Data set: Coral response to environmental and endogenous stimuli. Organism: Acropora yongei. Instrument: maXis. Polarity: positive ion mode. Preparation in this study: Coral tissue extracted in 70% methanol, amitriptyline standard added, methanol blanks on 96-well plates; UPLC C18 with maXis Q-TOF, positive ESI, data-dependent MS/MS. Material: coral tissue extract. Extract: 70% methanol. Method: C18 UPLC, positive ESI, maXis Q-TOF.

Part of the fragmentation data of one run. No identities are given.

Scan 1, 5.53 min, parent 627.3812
97.1010 3
109.1045 5
123.1136 3
145.0429 3
163.0586 11
169.0898 3
173.1536 3
197.0413 3
207.9980 3
211.2057 59
212.2083 15
213.2142 3
247.2315 5
265.1986 3
267.0556 3
285.2424 100
286.2449 20
297.1589 3
303.2506 31
304.2540 8
305.2521 3
333.1566 3
345.6919 3
349.2346 3
357.1650 3
390.1042 3
434.1216 3
447.2964 6

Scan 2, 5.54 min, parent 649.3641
127.0400 30
135.1142 35
193.0861 33
212.9583 34
217.1951 100
226.0843 34
234.7388 33
235.1689 30
235.2053 51
237.2121 29
275.0567 30
277.0374 29
295.1827 29
309.1336 38
309.2316 29
321.0381 30
325.0981 35
325.2165 36
333.1659 30
349.1305 30
377.1826 29
396.1850 34
451.2679 29
457.0742 34
485.0654 36
509.8495 33
516.2009 30
647.3215 30

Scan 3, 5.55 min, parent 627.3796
95.0858 10
104.1046 10
127.0445 12
127.1510 10
141.0918 10
163.0659 11
184.0734 10
191.1469 13
193.0335 10
211.2048 98
242.0426 12
256.1251 11
263.0994 11
277.2162 12
285.2415 100
286.2448 34
294.0555 11
303.2520 15
304.2592 12
331.1761 10
353.2255 11
357.6566 11
359.8429 10
365.1780 10
377.2058 12
447.0754 11
458.9695 11
491.5917 12

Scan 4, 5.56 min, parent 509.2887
104.1024 78
105.0672 59
112.0797 65
133.0971 56
145.0983 57
157.0479 62
157.0878 55
179.9624 58
181.0775 62
183.1024 60
187.1423 67
206.1563 55
219.2185 66
235.0954 71
239.1991 64
272.0413 70
276.1665 57
308.1997 68
323.1128 60
332.9745 69
345.1884 64
347.2177 100
350.0157 71
372.9694 56
413.8745 77
451.0856 63
457.7418 83
486.8196 60

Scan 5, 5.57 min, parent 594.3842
102.0898 12
104.1060 38
132.1015 57
163.0652 12
176.0925 42
177.0937 18
178.1170 13
234.1400 18
250.1278 22
267.1269 20
293.1444 53
294.1539 19
306.1526 100
307.1553 47
308.1620 18
311.0572 12
320.1620 21
346.1837 74
347.1848 28
358.1856 12
387.1495 12
387.2227 79
388.2255 13
404.2258 26
416.2268 14
535.7387 12
576.3522 24
577.3463 13

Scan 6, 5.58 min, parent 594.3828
102.0905 12
104.1054 51
121.0574 11
132.1000 55
149.0951 13
161.0962 11
176.0902 59
177.0903 11
221.1227 10
233.1208 11
250.1262 18
293.1442 50
303.1539 10
306.1524 100
307.1613 14
346.1844 48
347.1855 29
386.2191 26
387.2247 32
388.2265 13
400.2345 10
404.2233 12
419.1160 12
428.2260 26
429.2317 12
536.3211 10
560.3618 12
576.3531 20

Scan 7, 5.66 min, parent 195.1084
65.8955 6
93.0321 20
95.0478 20
96.0511 17
110.0351 12
116.9289 14
119.0844 19
121.0292 100
122.0520 5
122.8867 12
122.9021 11
129.0694 12
138.9490 29
150.0669 12
152.9477 11
156.9610 14
167.0697 14
170.9610 21
172.8894 16
192.9813 18

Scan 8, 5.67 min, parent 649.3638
109.0984 21
111.0814 11
117.0559 13
121.0982 15
129.0694 14
145.0531 14
149.1346 14
155.1387 15
163.0586 11
193.1914 20
219.2116 32
237.2194 100
239.1320 13
305.1753 12
305.7179 14
311.2613 57
311.3108 11
313.1077 12
329.2693 19
357.1680 13
387.2897 14
388.2948 18
412.0759 12
423.3097 13
437.1932 17
447.2696 12
473.3104 16
629.3304 12

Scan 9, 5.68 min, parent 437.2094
132.0917 96
136.0436 83
144.0672 83
145.1010 73
147.0276 83
149.1297 76
161.0034 82
161.0918 100
163.0503 76
170.9896 69
191.0178 92
219.0923 73
221.1444 80
223.0990 73
243.0998 87
265.1081 79
265.1891 93
293.0499 89
295.1899 93
302.0439 97
307.1584 87
321.1989 83
329.0179 82
351.2053 73
357.9657 76
361.1848 72
372.8396 77
377.2341 77

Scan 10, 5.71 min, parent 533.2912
95.0876 58
123.0785 56
145.1008 56
154.0570 46
162.0605 48
177.0961 46
193.0473 53
193.0832 49
259.0849 69
276.1204 50
285.2491 47
286.2618 45
291.0258 59
293.1006 50
302.0503 50
350.9288 51
358.9750 50
376.8076 53
398.9665 60
408.2703 46
419.1794 49
430.8229 52
457.2910 48
461.1719 62
473.2498 100
475.2580 47
497.2025 45
517.2457 45

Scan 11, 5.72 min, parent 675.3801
91.0349 25
125.0915 27
145.0538 21
153.1296 20
159.1223 21
163.0576 22
163.1535 23
177.1597 20
199.1504 21
202.1669 20
238.9685 22
243.2110 48
244.2085 21
261.2203 100
262.2258 51
263.2381 22
274.1892 20
323.2347 20
335.2629 20
354.2599 20
357.1749 23
358.6696 25
387.2477 26
393.1918 20
431.2361 25
517.8297 25
588.6454 21
654.3258 20

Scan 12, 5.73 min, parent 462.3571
97.0301 12
104.1058 100
105.1110 11
111.1208 11
129.0530 13
130.1223 12
132.1002 50
139.0728 12
163.0573 11
165.0635 12
169.1229 13
178.1033 25
195.0971 11
210.1441 12
217.1545 12
223.0447 12
227.0242 11
231.0057 17
311.1831 12
359.8608 13
373.2495 11
375.2553 17
384.0811 15
388.3441 16
401.2586 11
403.2104 11
410.9115 13
445.3170 13

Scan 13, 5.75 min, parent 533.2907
155.1083 100
163.1463 69
164.0423 60
201.0756 50
203.0956 53
231.0541 55
235.1256 68
247.0306 58
259.0777 54
265.2108 53
275.0361 59
275.1181 69
276.1197 51
289.1440 64
293.1748 52
348.9920 60
349.1927 53
350.8235 55
373.0073 51
378.8260 51
389.1210 51
406.9675 64
427.8652 83
437.2609 64
438.1519 69
447.2046 65
447.3056 51
472.8689 56

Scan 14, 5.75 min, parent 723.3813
179.0662 65
213.1407 56
221.1199 52
223.1368 55
223.1725 61
257.0521 61
257.1574 52
286.1837 52
313.1451 69
347.1763 53
363.2211 62
372.6614 73
375.2823 52
381.0255 100
381.2625 68
387.2061 82
405.1749 54
407.0598 67
408.1728 68
433.0388 58
433.2003 55
443.2237 61
488.1151 67
533.1384 61
544.8044 53
550.2257 53
685.2565 55
719.3671 54

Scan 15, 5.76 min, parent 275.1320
91.0524 19
96.0126 15
107.0853 13
109.0631 14
117.0210 14
117.0698 29
124.0321 14
124.9883 15
130.9998 100
133.0720 13
147.0307 34
149.0104 28
150.0712 13
156.0367 29
156.0615 13
157.0818 15
158.9947 18
161.0634 17
172.0367 13
182.9890 14
191.0231 24
194.0966 13
203.0249 18
205.0431 16
217.0359 16
233.1644 13
245.0577 16
248.1046 13

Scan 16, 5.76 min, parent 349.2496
91.0526 36
105.0663 35
107.0832 35
117.0693 84
119.0850 61
131.0827 99
133.1009 97
135.1147 47
141.0693 57
143.0832 49
145.1015 35
147.0802 39
147.1161 52
159.1156 97
160.1101 37
161.1341 59
169.0999 45
173.1327 100
175.1501 39
183.1173 80
185.1280 44
189.1266 37
198.1373 45
213.1610 39
215.1794 77
229.1954 36
239.1727 73
257.1934 54

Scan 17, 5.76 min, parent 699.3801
93.0682 85
95.0815 55
145.1004 70
157.1025 57
175.1412 58
181.1141 55
186.1306 61
189.1622 57
197.1358 70
203.1483 68
221.1228 74
227.1082 65
257.2242 57
267.2119 62
275.1212 77
293.0522 100
307.1973 57
317.2083 57
355.1684 58
357.1891 61
365.1922 96
370.1589 59
377.2704 62
391.2309 60
431.1648 62
485.2788 58
530.7521 65
697.3273 88

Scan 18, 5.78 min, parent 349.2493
93.0672 23
95.0847 25
105.0709 64
107.0834 39
109.1038 27
119.0829 100
131.0841 36
133.0985 41
135.0773 38
145.1008 44
147.1180 30
148.1213 29
149.0932 23
159.1183 60
161.1322 28
171.1178 31
173.1326 26
175.1462 46
184.1274 28
185.1303 23
187.1453 25
197.1279 20
211.1442 21
215.1792 37
229.1942 42
239.1741 24
240.1823 23
259.2032 21

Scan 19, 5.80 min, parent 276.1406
97.0279 11
98.9758 11
99.9873 7
103.0202 10
105.0673 7
109.0232 9
111.0182 10
112.9882 7
117.0207 15
117.0686 7
119.0862 8
131.0004 78
133.0996 10
143.0016 10
147.0304 39
149.0115 35
150.0397 6
156.0348 100
157.0404 6
158.9960 16
173.0130 8
177.0063 6
191.0210 17
201.0068 7
203.0221 10
205.0390 9
227.0206 10
233.0317 8

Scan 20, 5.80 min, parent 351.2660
91.0512 82
93.0708 25
95.0864 32
105.0686 100
107.0845 41
117.0692 59
119.0842 55
121.0990 48
129.0694 20
131.0849 31
133.0997 52
135.1149 67
143.0842 42
145.1010 36
147.1125 75
149.1333 30
157.1009 29
159.1180 32
161.1314 59
171.1153 32
173.1363 32
175.1480 40
185.1344 24
187.1485 24
199.1443 24
241.1952 51
242.1991 26
259.2041 34

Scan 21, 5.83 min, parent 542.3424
104.1051 58
105.1077 17
107.9671 18
123.0760 18
137.0592 22
141.0866 17
146.9786 19
163.0521 19
184.0719 100
185.0750 34
216.1436 21
222.1181 19
278.0176 20
300.2155 18
311.0599 18
316.8535 22
335.1707 19
395.9854 17
397.1635 18
417.2423 18
428.2188 18
465.2334 20
481.2368 33
507.9979 20
516.8638 20
525.2634 20
536.3502 18
539.3560 27

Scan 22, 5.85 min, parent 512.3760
104.1049 100
105.1068 10
109.0973 15
119.0850 18
132.1012 47
133.1017 10
147.1142 17
151.0775 9
152.0698 10
157.0994 10
161.1305 25
163.1439 10
171.1135 22
173.1245 9
175.1481 10
179.1068 16
185.1330 17
187.1150 9
235.0739 9
239.1653 9
241.1964 18
259.2025 30
269.1048 9
333.2359 9
334.2502 9
389.8834 9
400.9601 10
476.2206 9

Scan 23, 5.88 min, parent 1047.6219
215.0894 3
264.1331 4
290.1912 5
294.2395 4
316.0792 4
495.3979 4
532.2622 4
532.2943 8
532.8041 5
533.2682 3
534.9470 3
535.2847 100
535.6422 3
536.2897 25
537.2928 15
538.2739 3
564.6935 5
590.5733 3
595.0749 5
628.3309 3
674.2836 4
693.1890 4
866.7014 3
898.1097 3
935.0789 3
946.8490 3
950.1097 3
950.9565 3

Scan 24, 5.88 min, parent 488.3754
104.1057 100
105.1118 27
132.1026 68
140.0653 27
145.1055 31
151.1119 35
157.0180 23
165.0459 24
167.0642 24
175.0257 25
178.1093 33
198.0958 28
225.0410 33
269.0658 25
275.0466 27
276.0939 24
277.1431 24
277.1763 30
291.1055 25
313.8153 26
331.7918 23
364.3074 34
391.2092 24
429.1225 23
446.2254 34
447.2307 25
461.1803 26
471.3002 23

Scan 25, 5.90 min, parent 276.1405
96.0117 14
98.9755 18
105.0688 16
107.0863 24
112.9903 15
118.0265 16
119.0837 29
131.0010 100
132.9965 14
145.1032 15
147.0290 26
149.0122 25
156.0367 48
159.0696 15
175.0389 14
175.1100 14
177.0043 20
179.0906 15
191.0220 22
193.9673 23
196.9714 14
197.1362 14
203.0215 35
217.0325 25
219.0183 17
219.0857 15
236.9484 18
261.1113 16

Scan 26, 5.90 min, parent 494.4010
91.0513 47
95.0841 57
97.0245 46
97.0637 56
104.1047 48
105.0734 46
105.1060 80
111.1148 51
119.0863 45
121.1002 100
135.0794 52
136.0225 52
144.0987 47
145.1045 50
157.0679 49
161.1345 46
173.1299 49
175.1469 46
177.1623 81
184.0751 74
193.1302 46
209.0761 49
337.8954 50
367.1925 57
389.3065 46
418.3201 50
435.2998 57
477.2858 46

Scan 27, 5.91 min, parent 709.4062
95.0851 22
101.0228 18
105.0701 31
109.0268 22
109.1001 22
117.0677 21
119.0849 34
123.1140 23
127.0401 18
129.0557 21
145.0478 42
145.0696 30
147.1141 19
157.1039 26
163.0617 23
171.1175 22
183.1166 21
187.1431 21
201.0770 50
201.1653 29
227.1477 18
235.1334 25
269.2221 19
293.2223 18
360.2128 19
385.2727 100
386.2731 44
547.3138 35

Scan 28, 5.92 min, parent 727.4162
117.0677 60
121.0998 56
133.1013 57
145.0500 49
147.1165 54
149.0975 61
155.0788 68
159.1142 96
161.0941 54
161.1400 48
163.0612 70
171.1190 75
183.1162 100
185.1328 50
199.1464 54
201.1641 51
215.1434 62
215.1812 63
223.1511 48
227.1816 53
241.1586 47
265.2009 48
270.2280 60
293.2247 84
294.2258 53
311.2364 93
329.2498 56
547.3367 48

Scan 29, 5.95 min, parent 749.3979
169.0874 85
225.1251 85
267.1634 68
295.1114 100
322.6559 66
337.2489 96
363.6665 65
374.1205 100
379.2034 71
383.8643 75
388.2634 71
397.2202 62
403.2081 82
429.7628 75
435.2052 68
437.2669 59
443.2424 65
461.8098 84
529.3198 72
580.7448 88
587.3102 69
605.7313 62
627.2751 59
674.7917 63
690.3326 62
731.3012 93
733.3531 82
747.3268 60

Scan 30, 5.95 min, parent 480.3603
103.9119 8
104.1064 100
105.1111 16
107.9636 10
121.0230 9
123.1185 9
124.9995 23
166.0629 20
169.0486 8
171.0443 9
173.0151 8
179.1009 8
184.0738 91
209.0847 10
211.2052 13
240.0921 12
247.1599 10
265.0920 9
279.1086 9
282.8917 9
287.1824 9
298.9529 9
313.2029 9
324.6753 9
326.1472 11
345.2818 11
398.1159 11
418.2639 14
